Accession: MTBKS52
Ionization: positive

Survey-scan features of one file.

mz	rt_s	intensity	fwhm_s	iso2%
565.160	293	2.4e1	3	-
1566.331	293	2.1e1	3	-
648.076	293	3.6e1	3	-
566.170	293	8.1e0	3	-
102.092	294	1.8e1	5	-
386.138	294	2.8e1	2	-
171.991	295	9.1e0	5	-
158.005	295	8.1e0	3	-
851.268	296	2.7e1	4	-
225.076	296	2.7e1	3	-
625.176	296	2.2e1	4	-
155.001	297	3.0e1	5	-
110.021	297	1.3e1	4	-
567.177	298	5.0e1	3	-
343.124	298	2.6e1	4	-
325.110	298	2.5e1	2	-
112.016	298	1.6e1	4	-
355.124	298	5.3e1	4	-
128.952	299	3.4e1	3	-
495.128	299	2.9e1	3	-
742.221	299	2.0e1	3	-
596.177	300	2.7e1	3	-
155.004	300	2.4e1	7	-
285.180	300	2.0e1	3	-
158.002	301	1.3e1	5	-
565.153	301	4.3e1	6	-
534.216	301	1.3e1	6	-
594.271	302	3.6e1	3	-
738.110	302	2.1e1	4	-
701.186	302	4.6e1	4	-
638.182	302	2.9e1	3	-
331.090	303	2.4e1	3	-
656.195	303	2.3e1	3	-
128.954	303	3.7e1	19	-
145.934	303	1.0e1	3	-
112.962	305	7.3e0	6	-
111.985	306	1.7e1	10	-
127.044	306	2.2e1	4	-
456.250	306	1.1e1	4	-
744.220	307	2.1e1	2	-
142.975	307	6.7e0	4	-
594.275	308	2.9e1	3	-
789.202	308	2.0e1	4	-
139.992	308	8.5e0	4	-
788.214	308	3.9e1	4	-
130.970	309	3.9e1	30	-
171.997	309	1.0e1	6	-
800.169	310	3.1e1	4	-
803.222	310	2.0e1	4	-
639.187	311	3.4e1	5	-
115.975	311	7.1e0	9	-
102.091	312	2.0e1	5	-
100.513	312	1.2e1	5	-
111.990	312	1.1e1	3	-
155.004	312	2.2e1	6	-
655.194	313	1.8e1	4	-
451.152	313	9.2e0	3	-
371.213	313	2.7e1	3	-
416.268	314	2.5e1	4	-
191.145	314	2.3e1	4	-
355.107	314	1.6e1	5	-
264.984	314	1.3e1	3	-
123.046	314	2.1e1	4	-
105.037	315	2.4e1	3	-
550.250	315	2.2e1	6	-
201.009	315	1.2e1	5	-
111.019	315	3.0e1	7	-
876.182	316	1.0e1	7	-
534.266	316	1.9e1	2	-
538.257	316	1.6e1	3	-
100.509	316	6.1e0	6	-
1352.351	317	1.3e1	4	-
1531.294	318	3.5e1	4	-
330.077	318	2.4e1	5	-
525.130	318	4.1e1	5	-
508.121	319	1.6e1	4	-
1024.190	319	7.1e0	3	-
343.103	319	8.4e0	5	-
301.073	320	3.1e1	4	-
558.071	320	1.3e1	5	-
772.217	320	1.1e1	7	-
393.191	321	3.0e1	4	-
209.158	321	2.9e1	3	-
425.134	321	1.1e1	4	-
139.987	322	6.1e0	5	-
169.984	323	1.0e1	4	-
771.211	323	2.0e1	4	-
111.021	324	4.2e1	12	-
111.989	324	1.6e1	4	-
100.511	324	9.1e0	11	-
677.251	324	7.1e0	6	-
201.013	325	1.7e1	13	-
684.196	325	3.4e1	4	-
115.969	325	1.1e1	5	-
171.996	326	7.1e0	4	-
775.187	327	1.7e1	5	-
111.981	327	1.3e1	3	-
110.019	327	1.4e1	4	-
112.018	328	1.7e1	4	-
805.269	328	8.1e0	4	-
128.954	329	4.3e1	5	-
115.969	329	1.2e1	8	-
269.181	329	1.2e1	4	-
139.961	330	1.1e1	3	-
463.130	331	1.4e1	5	-
110.024	331	1.3e1	4	-
156.976	331	1.0e1	5	-
671.211	331	2.1e1	3	-
114.969	331	7.0e0	3	-
714.211	332	4.8e1	3	-
514.157	332	1.5e1	4	-
787.215	332	9.1e0	5	-
649.270	332	7.2e0	5	-
759.211	332	3.0e1	4	-
716.200	333	3.6e1	4	-
835.272	333	3.1e1	4	-
511.186	334	1.8e1	4	-
717.190	334	1.5e1	6	-
711.163	334	1.0e1	2	-
557.170	334	4.1e1	3	-
155.002	334	2.4e1	4	-
139.968	334	1.4e1	3	-
130.971	336	3.9e1	12	-
128.956	336	4.9e1	18	-
182.988	336	2.0e1	6	-
158.009	336	1.1e1	4	-
581.179	336	6.7e0	5	-
468.236	337	4.1e1	6	-
111.977	337	9.1e0	5	-
130.969	337	3.8e1	20	-
463.114	338	8.1e0	6	-
186.959	339	2.5e1	3	-
771.237	340	4.8e1	3	-
201.014	340	1.6e1	4	-
186.964	340	2.8e1	4	-
772.252	340	2.3e1	4	-
739.182	341	3.2e1	4	-
156.975	341	7.1e0	5	-
791.285	342	1.2e1	6	-
997.292	342	1.1e1	4	-
740.196	342	9.1e0	6	-
179.070	342	6.1e0	4	-
773.252	342	3.7e1	6	-
493.134	342	3.1e1	9	-
111.984	342	1.3e1	3	-
100.512	343	1.3e1	3	-
768.304	343	1.7e1	5	-
171.997	344	1.0e1	3	-
182.989	346	1.6e1	5	-
331.085	346	4.6e1	4	-
437.180	347	9.1e0	4	-
468.236	349	3.8e1	4	-
759.209	349	1.4e1	4	-
1572.158	349	9.8e0	4	-
719.201	350	1.5e1	5	-
201.014	350	1.4e1	5	-
210.029	351	3.4e1	3	-
227.028	351	2.0e1	4	-
185.991	352	7.1e0	3	-
827.267	352	7.7e0	4	-
121.030	353	3.6e1	4	-
112.019	353	2.5e1	25	-
306.026	353	2.3e1	3	-
139.042	353	5.3e1	3	-
329.983	353	4.8e1	4	-
493.141	354	1.4e1	5	-
515.251	354	3.6e1	4	-
689.211	354	2.6e1	3	-
1525.118	354	6.1e0	3	-
507.349	355	1.4e1	4	-
1535.266	355	6.1e0	5	-
358.148	355	3.2e1	5	-
1478.728	355	1.5e1	3	-
158.009	355	1.1e1	9	-
719.372	355	8.1e0	4	-
115.965	357	1.3e1	8	-
169.982	357	9.8e0	3	-
493.132	358	9.9e0	4	-
687.197	358	2.0e1	4	-
1315.168	358	7.1e0	4	-
452.235	358	7.1e0	4	-
182.988	359	1.7e1	3	-
570.338	361	1.8e1	4	-
186.961	361	2.3e1	5	-
333.139	362	1.1e1	4	-
149.954	362	7.7e0	2	-
557.164	363	1.3e1	4	-
115.962	363	9.6e0	5	-
719.216	365	8.1e0	4	-
110.021	365	1.8e1	17	-
629.139	366	4.8e1	3	-
671.204	366	2.6e1	4	-
201.008	366	1.9e1	5	-
185.988	366	1.6e1	5	-
776.237	366	7.1e0	3	-
1122.917	366	6.7e0	3	-
866.252	368	6.1e0	3	-
570.335	369	2.1e1	8	-
139.990	369	1.0e1	5	-
794.281	369	6.1e0	3	-
